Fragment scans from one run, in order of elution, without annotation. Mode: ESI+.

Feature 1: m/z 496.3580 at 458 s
89.059[100]
90.062[32]
99.069[27]
128.152[33]
133.084[64]
155.101[51]
162.101[27]
175.131[31]
199.141[32]
201.109[32]
247.173[25]
267.158[28]
342.287[41]
349.270[29]
373.710[30]
437.235[41]
493.330[34]
494.575[54]

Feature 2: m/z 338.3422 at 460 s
101.075[6]
109.101[6]
121.098[6]
125.131[8]
128.103[7]
138.126[6]
145.101[9]
153.161[5]
156.133[8]
206.207[10]
207.069[7]
240.223[6]
279.270[5]
290.275[5]
321.285[6]
321.313[7]
327.909[6]
338.345[100]

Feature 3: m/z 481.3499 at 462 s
98.982[11]
123.117[9]
311.117[6]
342.831[5]
420.744[6]
423.345[4]
433.180[4]
440.324[5]
465.391[7]
481.355[100]

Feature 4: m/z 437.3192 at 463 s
80.969[5]
98.983[100]
116.996[11]
121.097[4]
147.114[5]
177.161[4]
229.102[4]
235.254[8]
260.211[5]
262.821[5]
434.330[4]
435.275[4]
435.316[5]
435.366[6]

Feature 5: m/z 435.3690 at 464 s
83.083[6]
98.984[100]
100.986[6]
123.098[4]
165.982[7]
175.149[6]
243.180[7]
415.363[4]

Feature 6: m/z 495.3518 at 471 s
89.059[27]
133.084[28]
134.083[7]
155.098[7]
177.111[18]
221.139[6]
298.277[8]
311.293[100]
312.297[20]

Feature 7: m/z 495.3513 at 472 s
87.047[5]
89.058[10]
133.085[24]
175.095[5]
177.111[11]
267.267[8]
311.294[100]
312.297[23]

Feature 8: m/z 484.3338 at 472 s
89.060[14]
97.099[5]
109.103[6]
166.078[4]
175.130[4]
188.102[8]
254.142[6]
267.267[10]
311.295[100]
312.293[14]
313.297[4]
351.718[5]
481.260[8]
482.351[5]

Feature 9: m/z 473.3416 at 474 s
81.076[5]
83.087[5]
85.067[5]
85.103[7]
87.045[7]
89.063[19]
115.074[9]
117.090[12]
133.085[10]
177.112[23]
179.008[5]
179.179[5]
265.165[5]
311.296[100]
312.300[15]
313.308[7]
402.227[6]
471.322[20]

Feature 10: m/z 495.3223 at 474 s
87.042[8]
89.061[9]
116.994[7]
133.093[11]
199.128[13]
221.136[16]
267.263[8]
311.295[27]
337.337[8]
353.215[7]
365.279[8]
381.801[9]
423.970[11]
492.317[8]
493.227[10]
493.360[12]
493.549[11]
495.322[100]

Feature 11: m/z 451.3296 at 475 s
89.061[22]
96.085[11]
98.983[9]
133.083[13]
142.002[13]
155.089[12]
163.146[9]
177.114[22]
180.037[9]
183.174[24]
184.182[9]
194.994[8]
199.130[15]
219.125[13]
311.292[100]
312.312[8]
415.365[8]
436.367[8]

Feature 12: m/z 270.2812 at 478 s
83.087[8]
85.099[7]
102.949[4]
270.280[100]

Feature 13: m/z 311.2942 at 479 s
81.070[1]
83.085[1]
85.100[2]
86.096[1]
97.060[1]
109.100[2]
147.123[1]
181.132[1]
206.109[1]
308.694[1]
309.286[2]
311.295[100]

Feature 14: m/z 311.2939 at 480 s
85.102[4]
88.073[2]
95.088[3]
123.115[4]
124.121[2]
139.126[2]
143.104[2]
169.158[2]
173.129[2]
178.168[2]
210.053[1]
219.906[2]
243.282[1]
259.858[2]
270.309[2]
275.276[1]
309.277[2]
311.296[100]

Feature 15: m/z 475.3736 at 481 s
98.983[11]
103.044[6]
133.087[4]
171.848[4]
234.846[4]
251.043[5]
278.200[6]
282.819[4]
284.256[4]
311.296[100]
311.993[4]
312.297[27]
428.260[5]
457.346[5]
472.346[6]
473.296[5]

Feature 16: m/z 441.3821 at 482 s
107.087[7]
121.093[6]
149.103[8]
151.118[5]
161.131[6]
213.153[5]
219.171[6]
231.172[7]
273.150[5]
296.252[6]
297.208[7]
303.232[7]
311.290[11]
352.275[8]
405.355[8]
417.229[6]
438.499[9]
441.377[100]

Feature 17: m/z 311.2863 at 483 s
75.026[37]
83.085[49]
97.099[100]
99.117[49]
123.116[42]
168.992[44]
270.278[70]
275.943[39]
308.903[30]

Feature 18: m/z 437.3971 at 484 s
88.036[5]
89.059[4]
98.984[100]
113.127[5]
116.997[19]
126.058[7]
189.151[5]
203.162[7]
207.081[5]
210.036[5]
251.184[9]
252.201[5]
269.042[4]
419.376[8]

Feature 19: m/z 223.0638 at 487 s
110.065[18]
132.958[18]
151.021[14]
159.951[14]
178.128[21]
179.178[11]
180.969[16]
188.107[15]
190.997[39]
192.002[18]
200.970[24]
201.953[18]
207.032[30]
208.030[12]
209.010[53]
218.887[16]
223.061[100]

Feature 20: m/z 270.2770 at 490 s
95.082[2]
97.103[2]
98.096[4]
99.912[2]
146.019[2]
253.273[3]
267.104[3]
270.279[100]

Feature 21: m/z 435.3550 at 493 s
89.060[4]
98.984[100]
116.994[21]
197.010[6]
267.174[5]
313.298[4]

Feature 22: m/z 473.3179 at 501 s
98.985[6]
109.106[5]
173.037[6]
249.068[38]
250.065[6]
275.794[4]
305.131[29]
306.133[6]
361.193[100]
362.201[24]
417.256[55]
418.260[16]
419.258[10]
471.328[10]
473.322[59]

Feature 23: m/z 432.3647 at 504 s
90.976[5]
98.984[100]
116.995[9]
136.042[5]
136.084[4]
151.073[9]
153.004[5]
161.135[5]
163.060[5]
164.085[5]
165.076[4]
191.105[17]
202.102[6]
212.990[7]
231.024[5]
267.171[7]
345.185[4]
429.278[4]

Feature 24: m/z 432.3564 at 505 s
95.085[5]
98.984[100]
99.087[6]
128.118[7]
133.105[5]
134.002[6]
167.069[7]
180.983[5]
191.107[10]
192.107[6]
213.026[7]
214.984[5]
247.006[5]
267.173[12]
325.308[13]
326.312[5]
430.103[6]
432.358[6]

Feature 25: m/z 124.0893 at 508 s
122.470[11]
124.087[100]

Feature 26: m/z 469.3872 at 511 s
133.080[4]
169.125[9]
171.011[5]
175.147[5]
189.095[5]
192.142[5]
226.042[4]
239.130[8]
291.227[7]
451.354[4]
466.362[5]
466.538[29]
467.287[6]
467.541[19]
469.386[100]

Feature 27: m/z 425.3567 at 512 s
81.067[5]
87.042[5]
117.092[5]
149.084[4]
149.131[3]
175.155[7]
219.138[4]
227.025[4]
241.098[3]
261.126[3]
311.315[3]
323.265[4]
329.229[3]
339.332[3]
369.054[3]
409.301[3]
422.279[3]
425.361[100]

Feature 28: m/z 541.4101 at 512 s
87.046[9]
88.046[11]
101.058[10]
115.073[14]
117.090[9]
120.085[11]
121.098[10]
203.128[34]
207.112[9]
223.064[9]
256.254[15]
282.281[14]
283.283[12]
286.011[10]
300.312[10]
538.530[23]
539.546[13]
541.409[100]

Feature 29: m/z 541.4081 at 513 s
87.045[40]
95.082[7]
97.098[8]
101.056[8]
117.056[8]
133.082[7]
166.125[7]
193.157[8]
223.071[7]
291.221[10]
298.249[7]
357.070[10]
379.096[8]
461.013[9]
521.516[7]
539.093[9]
539.363[8]
541.406[100]

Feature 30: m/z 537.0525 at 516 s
87.042[24]
89.061[12]
108.083[13]
115.074[18]
117.093[57]
157.097[15]
175.132[43]
215.138[11]
233.173[20]
244.168[16]
261.836[11]
281.292[39]
282.278[100]
299.302[11]
311.296[12]
331.738[15]
340.323[24]
369.210[11]

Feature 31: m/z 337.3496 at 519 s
85.064[38]
97.065[43]
107.084[46]
128.107[43]
139.117[43]
164.869[57]
171.136[54]
185.192[41]
189.166[50]
207.209[38]
223.204[59]
226.217[75]
262.901[39]
268.264[66]
291.273[66]
321.315[88]
335.172[55]
337.355[100]

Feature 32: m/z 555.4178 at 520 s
81.071[3]
87.043[3]
115.111[3]
130.085[4]
151.150[5]
166.161[4]
177.109[5]
183.207[4]
213.108[3]
240.888[4]
281.301[4]
283.269[3]
291.233[4]
315.242[4]
377.221[6]
407.310[3]
539.482[3]
555.422[100]

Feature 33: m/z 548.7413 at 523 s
99.079[21]
117.089[100]
119.084[17]
123.083[11]
145.101[10]
146.114[12]
155.095[10]
175.136[67]
233.172[50]
234.176[10]
262.193[13]
279.232[12]
281.293[11]
291.218[20]
311.290[28]
312.298[24]
413.230[11]
545.908[13]

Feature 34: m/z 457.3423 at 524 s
133.078[7]
133.975[10]
173.133[8]
174.130[9]
197.133[7]
203.177[8]
231.137[6]
238.086[8]
257.227[5]
289.150[7]
322.324[12]
347.178[6]
411.264[7]
415.234[8]
438.372[8]
457.346[100]

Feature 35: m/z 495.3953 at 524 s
84.046[4]
98.984[100]
116.996[6]
267.174[12]
435.368[10]
436.309[4]
436.364[6]
457.350[6]

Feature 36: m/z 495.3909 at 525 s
98.984[100]
116.994[14]
267.170[18]
283.176[10]
315.165[4]
435.317[6]
435.359[25]
436.363[8]
457.339[15]
493.229[4]
493.536[4]

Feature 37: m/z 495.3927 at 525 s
97.105[4]
98.984[100]
267.171[12]
283.178[5]
435.356[18]
436.362[9]
457.338[9]

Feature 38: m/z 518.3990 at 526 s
84.044[84]
98.983[100]
116.994[8]
133.077[8]
177.109[8]
263.110[11]
267.172[27]
283.260[8]
311.268[7]
341.214[7]
357.840[8]
359.032[12]
416.432[11]
435.362[23]
487.336[7]
505.107[8]
515.350[19]
516.360[15]

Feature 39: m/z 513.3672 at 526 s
98.984[100]
108.088[13]
116.992[12]
166.079[11]
177.116[9]
183.798[8]
233.174[11]
249.135[10]
257.262[14]
267.142[11]
267.169[9]
288.271[11]
376.688[11]
435.358[22]
467.334[9]
498.237[9]
511.396[23]
513.360[10]

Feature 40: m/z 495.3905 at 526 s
98.984[100]
116.992[8]
177.112[5]
267.170[40]
435.353[21]
436.361[5]
457.338[5]

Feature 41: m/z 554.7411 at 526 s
81.031[58]
87.046[12]
108.085[32]
115.078[19]
117.091[88]
146.111[28]
157.103[22]
159.139[14]
166.131[12]
175.131[100]
186.125[34]
233.155[11]
233.181[26]
282.276[13]
291.213[27]
389.253[21]
429.283[13]
539.257[14]

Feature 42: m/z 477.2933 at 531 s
98.984[100]
116.994[6]
267.172[14]
435.364[26]
436.366[4]

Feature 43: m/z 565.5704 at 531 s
117.092[9]
145.094[6]
146.111[16]
175.131[12]
233.168[13]
282.279[100]
283.280[12]
284.285[9]
291.219[6]
299.307[16]
309.231[7]
309.333[7]
310.268[9]
310.311[88]
311.315[19]
327.328[13]
563.368[7]
565.571[68]

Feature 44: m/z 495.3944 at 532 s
98.983[100]
116.996[8]
267.169[11]
435.358[15]
436.363[7]
457.344[5]

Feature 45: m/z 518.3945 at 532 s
84.043[100]
98.985[77]
177.163[9]
199.008[8]
241.088[7]
257.259[9]
267.175[10]
291.125[10]
296.184[17]
299.062[12]
303.269[8]
417.036[9]
421.230[15]
435.364[31]
436.368[8]
477.318[8]
515.363[62]
516.357[26]

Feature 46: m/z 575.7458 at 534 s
108.084[24]
117.091[100]
157.103[24]
175.132[30]
186.108[15]
186.128[11]
193.907[13]
215.137[13]
233.174[24]
262.188[12]
265.265[16]
301.196[12]
389.249[15]
407.295[13]
527.359[15]
560.500[12]
572.441[21]
573.412[11]

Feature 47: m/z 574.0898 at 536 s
81.034[11]
99.078[13]
108.091[12]
117.092[100]
133.082[9]
137.103[13]
175.130[57]
177.141[10]
186.124[29]
206.145[8]
215.144[13]
233.176[46]
244.171[9]
280.203[10]
429.276[10]
487.329[10]
571.418[14]
572.020[12]

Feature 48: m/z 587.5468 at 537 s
108.082[5]
115.068[6]
117.090[10]
154.122[19]
157.120[6]
166.132[9]
173.122[6]
175.131[8]
178.117[5]
435.356[13]
455.987[9]
558.023[13]
569.359[6]
584.379[6]
585.402[16]
585.481[12]
586.046[22]
587.548[100]

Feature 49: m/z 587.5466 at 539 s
109.099[4]
155.080[5]
155.129[5]
175.131[6]
192.108[4]
195.146[4]
206.139[4]
207.121[5]
224.982[4]
311.303[4]
351.966[5]
352.946[5]
478.781[4]
558.021[18]
581.642[4]
585.389[9]
585.476[36]
587.549[100]

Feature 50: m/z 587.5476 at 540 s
82.072[5]
87.043[14]
108.085[5]
115.075[6]
117.075[5]
154.124[4]
190.198[5]
255.227[4]
314.212[4]
317.188[4]
344.752[4]
349.258[5]
558.023[4]
559.050[4]
585.394[4]
585.468[58]
586.044[21]
587.548[100]

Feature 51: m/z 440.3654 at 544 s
98.984[100]
100.970[8]
100.989[19]
119.003[10]
145.097[10]
163.107[8]
165.126[11]
203.126[23]
203.179[11]
228.185[7]
255.202[12]
270.310[7]
333.319[7]
364.003[8]
394.100[8]
438.368[7]
438.452[7]
438.503[75]

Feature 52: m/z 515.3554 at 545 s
84.043[22]
98.984[58]
116.992[9]
158.951[14]
176.962[20]
211.886[8]
228.128[8]
228.200[12]
256.268[10]
267.173[36]
347.004[9]
431.813[9]
435.364[16]
436.371[10]
512.500[24]
513.335[15]
513.497[9]
515.353[100]

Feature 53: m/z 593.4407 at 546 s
81.032[24]
115.073[32]
117.089[100]
118.091[20]
146.115[26]
175.133[86]
186.124[59]
204.152[19]
215.146[48]
233.177[50]
244.160[33]
273.206[16]
310.311[66]
311.289[17]
349.270[24]
355.079[20]
356.067[17]
590.406[15]

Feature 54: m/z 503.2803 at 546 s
173.153[5]
205.077[7]
208.110[5]
250.254[8]
255.156[8]
265.170[7]
297.317[7]
309.921[4]
358.192[5]
368.354[12]
383.222[5]
385.233[7]
399.217[7]
457.275[8]
501.343[22]
503.284[100]

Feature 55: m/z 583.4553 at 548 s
87.044[5]
99.082[10]
117.091[19]
155.098[5]
166.130[4]
175.128[26]
198.903[6]
233.177[9]
244.174[6]
247.832[6]
282.280[7]
283.278[5]
349.265[8]
558.011[6]
559.015[5]
580.542[8]
581.566[7]
583.454[100]

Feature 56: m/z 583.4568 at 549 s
99.080[4]
108.087[4]
117.091[15]
137.104[8]
146.112[10]
175.133[25]
196.154[3]
204.161[6]
217.108[3]
233.173[4]
291.208[4]
315.287[3]
371.228[4]
558.015[6]
574.548[3]
580.517[5]
581.439[4]
583.457[100]

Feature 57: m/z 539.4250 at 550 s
87.042[15]
89.062[13]
94.071[7]
117.094[8]
198.910[11]
223.058[7]
225.041[7]
257.217[10]
281.303[9]
282.280[100]
283.291[25]
299.303[15]
301.054[7]
419.266[10]
448.247[7]
537.492[7]
537.535[47]
539.426[57]

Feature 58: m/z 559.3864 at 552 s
87.045[16]
98.988[10]
117.091[21]
124.087[58]
133.085[13]
177.112[12]
183.060[12]
204.156[11]
281.296[10]
387.061[12]
454.369[11]
457.290[11]
515.323[11]
556.339[10]
556.380[12]
556.428[11]
557.362[20]
559.379[100]

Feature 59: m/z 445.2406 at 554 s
87.000[9]
107.966[8]
111.080[7]
117.094[11]
121.100[12]
147.113[7]
149.020[14]
203.176[6]
217.125[6]
227.054[6]
302.280[7]
387.306[6]
399.234[10]
442.652[14]
443.258[11]
443.296[26]
443.336[67]
445.240[100]

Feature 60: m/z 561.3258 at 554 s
87.047[7]
124.090[9]
147.113[7]
155.014[9]
160.136[7]
239.998[7]
281.290[19]
282.280[100]
299.321[9]
309.311[7]
310.308[89]
327.335[23]
330.721[8]
559.056[7]
559.290[7]
559.383[68]
559.529[16]
561.328[84]

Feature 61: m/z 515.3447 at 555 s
79.020[9]
81.016[9]
84.044[78]
98.984[100]
116.992[8]
131.068[10]
171.123[9]
176.964[17]
181.126[7]
233.171[7]
267.170[17]
302.211[10]
369.218[7]
435.363[23]
469.310[7]
512.504[23]
513.177[7]
513.396[7]

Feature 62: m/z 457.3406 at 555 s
84.044[40]
133.085[47]
175.151[42]
207.205[51]
266.067[47]
270.237[57]
278.220[36]
327.264[51]
338.345[34]
357.103[38]
399.157[51]
411.267[42]
415.214[43]
419.086[40]
421.275[36]
425.378[38]
455.333[100]

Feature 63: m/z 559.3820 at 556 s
77.054[9]
87.034[11]
124.086[100]
144.071[8]
153.119[9]
175.134[15]
190.905[8]
219.220[11]
282.279[10]
389.079[11]
483.397[11]
515.320[21]
556.369[10]
556.524[11]
557.361[12]
557.402[12]
557.527[17]
559.385[67]

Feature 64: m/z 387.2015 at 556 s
87.047[7]
146.022[7]
223.173[7]
272.148[8]
312.144[7]
339.337[13]
341.196[17]
352.311[7]
383.731[5]
385.223[12]
385.254[44]
387.198[100]

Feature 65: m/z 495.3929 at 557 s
85.103[5]
87.043[5]
89.058[4]
98.984[100]
267.171[16]
268.180[7]
435.358[31]
457.351[8]
493.549[7]

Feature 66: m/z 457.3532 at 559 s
103.073[4]
117.090[6]
130.028[3]
172.019[4]
205.152[6]
233.782[3]
286.975[4]
287.914[3]
288.257[4]
289.152[11]
307.257[4]
361.044[3]
384.194[4]
392.806[3]
437.414[3]
454.799[3]
455.349[4]
457.347[100]

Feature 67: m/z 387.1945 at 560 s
97.064[60]
165.070[28]
173.095[37]
244.878[23]
284.253[20]
304.319[41]
342.191[28]
385.210[26]
385.263[100]
385.314[41]

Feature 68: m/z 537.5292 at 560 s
87.045[10]
177.109[10]
184.935[12]
198.908[30]
227.045[10]
237.140[10]
256.269[18]
281.291[40]
282.283[100]
283.281[37]
284.298[14]
299.306[19]
300.309[10]
331.099[12]
371.104[11]
477.246[11]
479.328[11]
537.529[47]

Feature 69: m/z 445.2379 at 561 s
123.083[6]
166.086[6]
192.140[4]
193.136[10]
203.106[9]
255.044[6]
289.288[7]
361.039[4]
370.355[5]
371.359[7]
399.245[7]
400.232[5]
429.228[7]
443.245[8]
443.297[38]
443.341[49]
445.239[100]

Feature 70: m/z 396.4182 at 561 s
88.068[4]
105.069[4]
157.117[3]
192.078[3]
195.122[3]
200.201[17]
201.204[2]
228.227[4]
256.266[3]
330.815[2]
331.819[3]
338.311[2]
345.996[4]
357.143[3]
380.349[3]
394.224[3]
396.422[100]

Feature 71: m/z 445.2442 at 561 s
79.053[10]
81.069[9]
99.118[7]
148.034[8]
149.020[6]
189.069[5]
189.166[8]
199.167[6]
225.028[5]
260.209[7]
360.027[6]
399.229[10]
442.363[6]
442.435[6]
443.197[8]
443.340[82]
445.238[100]

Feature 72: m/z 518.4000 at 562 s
84.044[62]
85.043[7]
96.967[9]
98.983[100]
127.038[8]
150.142[10]
176.964[8]
195.117[9]
267.117[7]
361.351[7]
378.332[7]
435.358[19]
443.263[8]
463.324[11]
469.316[21]
515.310[11]
515.357[82]
516.361[63]

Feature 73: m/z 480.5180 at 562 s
87.043[8]
98.984[33]
99.118[6]
100.986[7]
124.939[10]
195.173[7]
203.126[9]
210.017[7]
226.202[5]
228.232[8]
256.246[5]
268.174[7]
301.058[7]
373.291[5]
407.728[7]
433.353[6]
437.355[12]
480.512[100]

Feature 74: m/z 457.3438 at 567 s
81.029[10]
84.046[8]
190.899[7]
287.133[6]
289.094[6]
309.827[9]
311.268[6]
411.269[6]
455.315[6]
457.347[100]

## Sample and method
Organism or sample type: Homo sapiens
Instrument: maXis
Preparation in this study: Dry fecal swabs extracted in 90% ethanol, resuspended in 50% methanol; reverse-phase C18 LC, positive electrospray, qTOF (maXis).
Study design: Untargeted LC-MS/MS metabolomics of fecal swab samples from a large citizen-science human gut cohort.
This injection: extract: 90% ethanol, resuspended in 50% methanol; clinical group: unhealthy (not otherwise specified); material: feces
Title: AmericanGut3K dataset
